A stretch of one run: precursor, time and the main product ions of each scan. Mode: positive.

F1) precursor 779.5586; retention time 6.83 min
184.0730 ... 10;
478.3316 ... 6;
504.3415 ... 10;
577.5186 ... 3;
596.5437 ... 2;
638.4172 ... 1;
638.5270 ... 1;
638.5494 ... 3;
651.4382 ... 4;
666.2994 ... 1;
720.5270 ... 4;
739.4570 ... 2;
750.0234 ... 1;
760.5839 ... 29;
761.5840 ... 9;
762.5837 ... 1;
763.5874 ... 1;
777.0400 ... 1;
779.5579 ... 100

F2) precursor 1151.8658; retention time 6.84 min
184.0723 ... 13;
723.5037 ... 5;
748.5761 ... 5;
760.5828 ... 100;
761.5887 ... 51;
762.5848 ... 6;
782.5657 ... 73;
783.5689 ... 39;
784.5790 ... 5;
1151.8673 ... 38

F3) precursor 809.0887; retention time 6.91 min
184.0734 ... 100;
185.0759 ... 4;
625.5158 ... 4;
749.5054 ... 5;
750.5075 ... 5;
786.5963 ... 20;
787.6020 ... 19;
788.6033 ... 23;
789.6070 ... 14;
790.6124 ... 4;
791.6446 ... 3

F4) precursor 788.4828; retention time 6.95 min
125.0003 ... 4;
184.0733 ... 100;
185.0765 ... 48;
186.0782 ... 20;
786.0692 ... 10

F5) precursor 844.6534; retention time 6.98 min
184.0735 ... 12;
786.5985 ... 100;
844.6475 ... 18

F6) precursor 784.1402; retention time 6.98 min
184.0735 ... 100;
185.0765 ... 4;
761.5865 ... 4;
762.5932 ... 3

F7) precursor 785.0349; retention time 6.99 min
184.0734 ... 100;
185.0761 ... 8;
760.5912 ... 4;
761.5933 ... 3;
782.5651 ... 4

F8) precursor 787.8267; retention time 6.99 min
86.0984 ... 4;
125.0005 ... 10;
184.0731 ... 100;
184.8499 ... 3;
184.9622 ... 6;
185.0757 ... 38;
524.3699 ... 3;
525.3730 ... 5;
785.0750 ... 23

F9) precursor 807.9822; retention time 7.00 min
184.0740 ... 46;
185.0771 ... 4;
786.6001 ... 94;
787.6029 ... 100;
788.6036 ... 21

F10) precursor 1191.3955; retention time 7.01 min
184.0733 ... 7;
786.5991 ... 100;
787.6024 ... 19;
808.5812 ... 6;
809.5847 ... 6;
810.5989 ... 48;
811.6002 ... 6;
1191.3877 ... 4

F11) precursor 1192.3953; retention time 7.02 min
184.0736 ... 11;
786.5986 ... 100;
787.6009 ... 81;
788.5997 ... 27;
810.5971 ... 41;
811.6017 ... 41;
812.6075 ... 18;
1192.3877 ... 3

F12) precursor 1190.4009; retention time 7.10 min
184.0736 ... 7;
749.5068 ... 3;
774.5987 ... 30;
775.6086 ... 4;
786.5993 ... 100;
787.6041 ... 17;
808.5768 ... 56;
809.5806 ... 9;
810.5864 ... 3

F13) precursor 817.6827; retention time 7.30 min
184.0741 ... 24;
758.5179 ... 7;
759.5691 ... 9;
759.6364 ... 100;
817.6782 ... 36

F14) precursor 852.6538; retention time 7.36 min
184.0730 ... 13;
794.6004 ... 100;
852.6426 ... 48

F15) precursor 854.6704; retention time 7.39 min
184.0739 ... 11;
219.1735 ... 3;
796.6172 ... 100;
854.6683 ... 17

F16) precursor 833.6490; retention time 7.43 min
184.0725 ... 2;
650.5831 ... 12;
774.5699 ... 22;
775.6141 ... 3;
788.6202 ... 3;
811.6608 ... 1;
833.6447 ... 100

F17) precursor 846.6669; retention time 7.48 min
184.0735 ... 11;
788.6126 ... 100;
846.6601 ... 19

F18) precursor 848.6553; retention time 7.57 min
184.0745 ... 15;
789.6167 ... 2;
790.6211 ... 20;
848.6522 ... 100

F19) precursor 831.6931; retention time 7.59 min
184.0734 ... 29;
773.6503 ... 61;
831.6921 ... 100

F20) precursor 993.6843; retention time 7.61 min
184.0732 ... 11;
798.6304 ... 3;
799.6574 ... 100;
993.6851 ... 27

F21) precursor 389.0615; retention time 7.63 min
116.9686 ... 26;
134.9788 ... 4;
195.0364 ... 100;
371.0544 ... 21;
389.0656 ... 7

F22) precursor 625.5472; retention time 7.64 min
59.0629 ... 20;
95.0872 ... 1;
134.9791 ... 2;
195.0394 ... 6;
219.2106 ... 2;
237.0837 ... 12;
264.2654 ... 3;
269.2296 ... 1;
278.2920 ... 2;
284.2722 ... 2;
325.2480 ... 1;
326.2478 ... 1;
353.2647 ... 3;
354.2642 ... 2;
389.0623 ... 1;
431.1071 ... 2;
431.1276 ... 3;
520.4395 ... 1;
534.5344 ... 2;
549.3997 ... 2;
562.5610 ... 2;
567.3688 ... 2;
608.5562 ... 3;
625.5429 ... 100

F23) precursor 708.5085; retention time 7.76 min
439.1913 ... 3;
439.2134 ... 3;
495.2607 ... 4;
495.2780 ... 6;
551.3223 ... 14;
607.3878 ... 43;
651.2146 ... 15;
663.4442 ... 55;
667.2260 ... 20;
667.2557 ... 10;
708.5050 ... 100

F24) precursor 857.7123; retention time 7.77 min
184.0733 ... 17;
195.0356 ... 4;
799.6627 ... 100;
857.7151 ... 18

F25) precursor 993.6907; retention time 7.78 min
184.0738 ... 13;
799.6630 ... 100;
933.6387 ... 5;
993.6924 ... 26

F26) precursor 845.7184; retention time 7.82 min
184.0738 ... 18;
787.6667 ... 100;
845.7189 ... 14

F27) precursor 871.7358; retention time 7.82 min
184.0738 ... 17;
813.6824 ... 100;
871.7337 ... 13

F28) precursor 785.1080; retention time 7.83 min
125.0012 ... 8;
146.9777 ... 7;
184.0757 ... 100;
185.0709 ... 3;
185.0781 ... 6;
782.5836 ... 9

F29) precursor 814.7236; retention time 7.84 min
125.0004 ... 3;
184.0738 ... 100;
185.0770 ... 26;
796.6732 ... 11;
812.0657 ... 5

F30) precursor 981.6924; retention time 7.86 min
184.0737 ... 13;
787.6666 ... 100;
981.6960 ... 19

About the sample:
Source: Homo sapiens
Study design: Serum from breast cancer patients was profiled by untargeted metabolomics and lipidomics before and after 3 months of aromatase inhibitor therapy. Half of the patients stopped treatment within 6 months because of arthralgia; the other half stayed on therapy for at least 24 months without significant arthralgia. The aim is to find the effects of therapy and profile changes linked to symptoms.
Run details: treatment: before aromatase inhibitor therapy; material: serum; time: baseline; method: positive mode; clinical group: no significant arthralgia, stayed on therapy
Title: Metabolomics Workbench ST000695 - GNPS - Pilot metabolomics study of aromatase inhibitor associated arthralgias
Tags: Metabolomics Workbench, ST000695, MS analysis
